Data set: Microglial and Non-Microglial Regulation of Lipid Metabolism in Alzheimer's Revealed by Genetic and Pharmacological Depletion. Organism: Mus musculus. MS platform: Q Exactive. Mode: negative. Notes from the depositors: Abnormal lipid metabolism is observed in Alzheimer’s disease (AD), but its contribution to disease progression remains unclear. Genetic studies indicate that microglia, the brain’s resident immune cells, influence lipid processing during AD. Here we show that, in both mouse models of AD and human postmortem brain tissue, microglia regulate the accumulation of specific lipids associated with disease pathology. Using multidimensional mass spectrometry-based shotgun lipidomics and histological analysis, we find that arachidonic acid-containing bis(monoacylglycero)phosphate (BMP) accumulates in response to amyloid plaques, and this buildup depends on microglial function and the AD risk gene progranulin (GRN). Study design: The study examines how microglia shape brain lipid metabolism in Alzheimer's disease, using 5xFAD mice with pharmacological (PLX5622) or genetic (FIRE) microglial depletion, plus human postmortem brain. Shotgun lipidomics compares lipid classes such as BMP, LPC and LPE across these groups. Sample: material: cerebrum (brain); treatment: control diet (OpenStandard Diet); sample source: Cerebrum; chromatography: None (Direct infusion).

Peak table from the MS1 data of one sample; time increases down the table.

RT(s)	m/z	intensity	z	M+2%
98	888.479	1.1e4	-	-
98	729.561	1.1e4	-	-
98	785.550	1.0e4	-	-
98	586.495	1.0e4	-	-
98	730.545	1.0e4	-	-
98	854.589	1.0e4	-	-
98	866.928	1.0e4	-	-
98	812.578	9.8e3	-	-
98	860.590	9.6e3	-	-
98	964.866	9.5e3	-	-
98	667.322	9.2e3	-	-
98	864.568	8.5e3	-	-
98	892.426	8.1e3	-	-
99	748.524	3.9e4	-	-
99	600.510	3.4e4	1	32
99	783.929	2.7e4	-	-
99	787.852	2.6e4	-	-
99	793.435	2.5e4	-	-
99	859.427	2.3e4	-	-
99	761.492	2.3e4	-	-
99	904.616	2.1e4	-	-
99	750.498	2.1e4	2	-
99	792.543	2.1e4	-	-
99	722.511	2.0e4	-	-
99	627.450	1.9e4	-	-
99	626.443	1.8e4	-	-
99	650.401	1.8e4	-	-
99	957.786	1.7e4	1	-
99	674.482	1.6e4	-	-
99	768.954	1.5e4	-	-
99	948.859	1.5e4	-	-
99	758.531	1.5e4	-	-
99	765.524	1.4e4	-	-
99	830.589	1.3e4	-	-
99	936.839	1.3e4	-	-
99	868.430	1.3e4	-	-
99	839.503	1.2e4	-	-
99	860.636	1.2e4	-	-
99	772.947	1.2e4	-	-
99	937.938	1.2e4	-	-
99	855.499	1.2e4	1	-
99	751.940	1.2e4	-	-
99	820.561	1.2e4	-	-
99	826.555	1.1e4	-	-
99	884.928	1.1e4	-	-
99	704.959	1.1e4	-	-
99	727.507	1.1e4	2	-
99	806.931	1.1e4	-	-
99	807.533	1.1e4	-	-
99	580.646	1.1e4	-	-
99	721.519	1.0e4	-	-
99	604.325	1.0e4	-	-
99	907.635	9.8e3	-	-
99	768.543	9.4e3	-	-
99	774.961	8.6e3	-	-
99	595.231	8.5e3	-	-
99	812.534	1.6e4	-	-
99	768.437	1.4e4	-	-
99	893.427	1.3e4	-	-
99	886.938	1.2e4	-	-
99	556.314	1.1e4	-	-
99	943.423	1.1e4	-	-
99	788.941	8.2e3	-	-
100	672.953	1.1e4	-	-
100	772.483	1.1e4	-	-
100	582.282	1.0e4	-	-
100	798.534	8.8e3	-	-
100	567.957	8.4e3	-	-
102	713.491	6.7e3	-	-
102	665.349	6.5e3	-	-
103	625.941	3.8e4	-	-
103	650.939	2.5e4	-	-
103	593.448	2.4e4	-	-
103	668.443	2.2e4	-	-
103	867.928	2.2e4	-	-
103	722.450	2.2e4	1	-
103	793.435	1.9e4	-	-
103	991.914	1.8e4	-	-
103	874.931	1.7e4	-	-
103	818.433	1.5e4	-	-
103	735.441	1.5e4	-	-
103	749.407	1.5e4	-	-
103	568.954	1.4e4	-	-
103	626.443	1.1e4	-	-
103	583.950	1.1e4	-	-
103	916.920	1.1e4	-	-
103	573.375	1.0e4	-	-
103	732.943	1.0e4	-	-
103	575.268	8.8e3	-	-
103	735.476	8.5e3	-	-
103	674.374	8.4e3	-	-
103	556.965	8.1e3	-	-
106	742.937	9.4e4	-	-
106	709.941	8.8e4	-	-
106	775.932	7.0e4	-	-
106	675.938	6.3e4	-	-
106	892.927	6.2e4	-	-
106	584.949	6.2e4	-	-
106	759.937	6.0e4	-	-
106	767.935	5.9e4	-	-
106	875.926	5.7e4	-	-
106	617.944	5.2e4	-	-
106	925.922	4.3e4	-	-
106	817.932	4.0e4	-	-
106	942.923	4.0e4	-	-
106	567.947	3.9e4	-	-
106	574.955	3.8e4	1	-
106	750.933	3.7e4	-	-
106	593.234	3.7e4	-	-
106	610.449	3.6e4	-	-
106	836.941	3.5e4	-	-
106	867.928	2.9e4	-	-
106	900.923	2.8e4	-	-
106	758.931	2.8e4	-	-
106	982.861	2.8e4	-	-
106	658.948	2.5e4	-	-
106	685.444	2.4e4	-	-
106	738.503	2.4e4	2	-
106	941.919	2.3e4	-	-
106	917.925	2.3e4	-	-
106	844.559	2.2e4	-	-
106	558.953	2.2e4	-	-
106	808.511	2.2e4	-	-
106	780.948	2.1e4	-	-
106	858.469	2.1e4	-	-
106	788.973	2.0e4	-	-
106	933.920	2.0e4	-	-
106	926.424	2.0e4	-	-
106	879.498	1.9e4	-	-
106	806.528	1.9e4	-	-
106	904.946	1.9e4	-	-
106	910.936	1.8e4	-	-
106	868.948	1.8e4	-	-
106	720.401	1.8e4	-	-
106	830.531	1.8e4	-	-
106	776.557	1.8e4	-	-
106	984.814	1.7e4	-	-
106	617.355	1.7e4	-	-
106	983.916	1.7e4	-	-
106	924.929	1.6e4	-	-
106	844.944	1.6e4	-	-
106	587.305	1.4e4	-	-
106	841.531	1.3e4	-	-
106	747.477	1.3e4	-	-
106	622.956	1.3e4	-	-
106	602.452	1.2e4	-	-
106	779.560	1.2e4	-	-
106	806.930	1.2e4	-	-
106	809.430	1.2e4	-	-
106	919.835	1.2e4	-	-
106	681.354	1.2e4	-	-
106	868.430	1.1e4	-	-
106	557.380	1.0e4	-	-
106	806.544	1.0e4	-	-
106	823.530	9.9e3	-	-
106	694.356	9.8e3	-	-
106	782.495	9.6e3	-	-
106	601.406	9.5e3	-	-
106	730.545	9.4e3	-	-
106	820.947	9.2e3	-	-
106	772.984	8.8e3	-	-
106	677.446	8.7e3	-	-
106	825.929	6.1e4	-	-
106	734.939	4.6e4	-	-
106	858.924	4.1e4	-	-
106	808.928	3.7e4	-	-
106	850.927	3.4e4	-	-
106	611.093	2.6e4	-	-
106	674.949	2.5e4	-	-
106	708.936	2.3e4	-	-
106	776.434	2.1e4	-	-
106	691.942	2.0e4	-	-
106	809.550	1.9e4	-	-
106	833.927	1.7e4	1	-
106	774.940	1.4e4	-	-
106	797.529	1.3e4	-	-
106	957.921	1.2e4	-	-
106	754.572	1.2e4	-	-
106	839.503	1.0e4	-	-
106	567.957	9.8e3	-	-
107	588.301	1.1e4	-	-
107	974.922	1.1e4	-	-
107	871.946	9.7e3	-	-
107	721.500	7.7e3	-	-
107	733.290	6.5e3	-	-
107	785.438	8.8e3	-	-
107	830.944	4.8e3	-	-
109	633.948	1.6e4	-	-
109	777.561	1.4e4	-	-
109	626.443	1.2e4	-	-
109	650.951	1.1e4	-	-
109	831.535	1.0e4	-	-
109	943.424	9.7e3	-	-
109	892.484	9.1e3	-	-
109	598.495	7.7e3	-	-
109	681.354	7.5e3	-	-
112	667.321	1.0e4	-	-
112	810.436	8.6e3	-	-
112	993.924	6.6e3	-	-
112	806.931	6.5e3	-	-
112	556.964	6.4e3	-	-
112	842.930	5.6e4	-	-
112	619.413	4.3e4	-	-
112	624.951	3.8e4	1	-
112	817.932	3.1e4	2	-
112	850.927	2.9e4	-	-
112	722.451	2.8e4	-	-
112	651.947	2.5e4	-	-
112	590.949	2.4e4	-	-
112	558.953	2.2e4	-	-
112	644.957	1.6e4	-	-
112	576.446	1.3e4	-	-
112	851.428	1.2e4	-	-
112	578.649	1.1e4	-	-
112	556.315	9.0e3	-	-
112	594.238	7.8e3	-	-
113	709.941	6.8e4	-	-
113	608.283	6.4e4	-	-
113	767.935	5.2e4	-	-
113	600.510	3.9e4	1	-
113	878.494	3.7e4	-	-
113	763.508	3.7e4	-	-
113	726.541	3.6e4	-	-
113	748.524	3.6e4	-	-
113	975.918	3.4e4	-	-
113	769.531	3.3e4	-	-
113	680.954	3.3e4	-	-
113	660.446	3.3e4	-	-
113	600.255	3.2e4	-	-
113	701.510	3.1e4	-	-
113	720.516	3.1e4	-	-
113	867.928	3.1e4	-	-
113	757.383	2.8e4	-	-
113	694.954	2.5e4	-	-
113	976.781	2.5e4	-	-
113	906.631	2.4e4	-	-
113	650.940	2.3e4	-	-
113	610.280	2.3e4	-	-
113	859.930	2.3e4	-	-
113	891.640	2.2e4	-	-
113	632.327	2.1e4	-	-
113	737.994	2.1e4	-	-
113	806.528	2.1e4	-	-
113	844.640	2.0e4	-	-
113	778.573	2.0e4	-	-
113	817.532	2.0e4	-	-
113	635.447	1.9e4	-	-
113	752.846	1.7e4	-	-
113	708.945	1.7e4	-	-
113	751.000	1.6e4	-	-
113	937.938	1.5e4	-	-
113	841.933	1.5e4	-	-
113	892.531	1.4e4	-	-
113	962.970	1.4e4	-	-
113	736.985	1.4e4	-	-
113	879.604	1.4e4	-	-
113	905.617	1.3e4	-	-
113	771.529	1.2e4	-	-
113	830.944	1.2e4	-	-
113	825.452	1.1e4	-	-
113	830.589	1.1e4	-	-
113	586.494	1.1e4	-	-
113	823.530	1.0e4	-	-
113	680.361	1.0e4	-	-
113	736.390	1.0e4	-	-
113	747.977	9.7e3	-	-
113	674.375	9.5e3	-	-
113	772.946	9.1e3	-	-
113	666.342	8.5e3	-	-
114	767.540	5.4e4	-	-
114	770.950	3.7e4	-	-
114	551.953	2.5e4	-	-
114	933.920	2.2e4	-	-
114	770.526	2.1e4	-	-
114	788.972	2.1e4	-	-
114	824.938	1.9e4	-	-
114	904.946	1.7e4	-	-
114	812.532	1.7e4	-	-
114	730.951	1.6e4	-	-
114	774.961	1.2e4	-	-
114	659.447	1.1e4	-	-
114	562.585	1.0e4	-	-
115	834.931	1.7e4	-	-
115	845.643	1.2e4	-	-
115	892.484	1.1e4	-	-
115	884.928	1.0e4	-	-
115	806.544	7.5e3	-	-
117	634.336	1.8e4	-	-
118	972.831	8.7e4	1	36
118	592.946	8.0e4	-	-
118	591.400	7.3e4	1	-
118	576.952	6.6e4	-	-
118	760.510	6.4e4	1	95
118	626.948	5.6e4	-	-
118	725.935	5.4e4	1	-
118	667.941	5.3e4	-	-
118	860.939	5.2e4	-	-
118	882.525	5.0e4	-	-
118	892.927	5.0e4	-	-
118	684.942	4.8e4	-	-
118	804.515	4.7e4	1	-
118	584.949	4.7e4	-	-
118	970.936	4.7e4	1	-
118	625.941	4.4e4	-	-
118	992.920	4.3e4	-	-
118	909.546	3.8e4	-	-
118	739.379	3.6e4	1	41
118	601.950	3.5e4	-	-
118	808.547	3.5e4	1	-
118	743.438	3.3e4	-	-
118	808.928	3.1e4	-	-
118	908.921	3.1e4	1	-
118	619.915	3.1e4	-	-
118	772.526	3.1e4	1	33
118	660.446	3.0e4	2	-
118	809.934	3.0e4	-	-
118	800.930	2.9e4	-	-
118	551.188	2.9e4	1	52
118	960.933	2.9e4	-	-
118	983.810	2.9e4	1	-
118	623.295	2.7e4	1	-
118	776.435	2.4e4	2	-
118	764.521	2.3e4	1	-
118	878.601	2.3e4	-	-
118	575.955	2.2e4	-	-
118	793.435	2.2e4	-	-
118	821.514	2.2e4	-	-
118	749.492	2.2e4	2	-
118	826.431	2.1e4	-	-
118	739.001	2.1e4	2	-
118	609.286	2.0e4	-	-
118	769.500	1.9e4	-	-
118	668.443	1.9e4	-	-
118	768.436	1.8e4	-	-
118	872.838	1.8e4	-	-
118	950.921	1.8e4	-	-
118	833.927	1.8e4	-	-
118	740.939	1.7e4	-	-
118	756.934	1.7e4	-	-
118	794.566	1.7e4	-	-
118	863.562	1.7e4	1	-
118	593.284	1.7e4	-	-
118	968.941	1.6e4	-	-
118	827.454	1.6e4	-	-
118	852.573	1.5e4	-	-
118	783.930	1.5e4	-	-
118	633.323	1.5e4	-	-
118	826.513	1.5e4	-	-
118	876.427	1.5e4	-	-
118	962.970	1.4e4	-	-
118	557.333	1.4e4	-	-
118	948.858	1.4e4	-	-
118	613.300	1.3e4	-	-
118	751.436	1.3e4	-	-
118	886.603	1.3e4	-	-
118	760.484	1.3e4	-	-
118	621.353	1.2e4	-	-
118	606.962	1.2e4	-	-
118	769.390	1.2e4	-	-
118	846.525	1.2e4	-	-
118	792.951	1.1e4	-	-
118	598.494	1.1e4	-	-
118	854.495	1.1e4	-	-
118	735.978	1.1e4	2	-
118	825.452	1.0e4	-	-
118	721.500	1.0e4	-	-
118	934.940	1.0e4	-	-
118	901.426	9.9e3	-	-
118	694.356	9.2e3	-	-
118	798.534	9.0e3	-	-
118	772.985	8.5e3	-	-
118	868.560	7.6e3	-	-
118	602.317	9.3e4	1	-
118	824.542	9.2e4	1	10
118	642.943	9.1e4	-	-
118	709.368	8.9e4	1	32
118	742.937	8.0e4	-	-
118	628.369	7.1e4	1	-
118	792.933	7.0e4	-	-
118	634.946	6.9e4	2	-
118	747.515	6.8e4	-	-
118	774.541	6.4e4	1	-
118	756.379	6.4e4	-	-
118	768.528	6.2e4	-	-
118	918.831	5.7e4	-	-
118	746.510	5.5e4	-	-
118	617.944	5.4e4	-	-
118	936.934	5.2e4	-	-
118	759.937	5.2e4	-	-
118	926.930	5.2e4	1	-
118	875.925	4.8e4	1	-
118	832.547	4.8e4	1	-
118	938.829	4.7e4	-	-
118	870.943	4.6e4	1	-
118	826.937	4.6e4	1	-
118	760.945	4.6e4	-	-
118	820.510	4.6e4	3	-
118	804.573	4.5e4	1	-
118	659.547	4.4e4	1	32
118	676.945	3.8e4	-	-
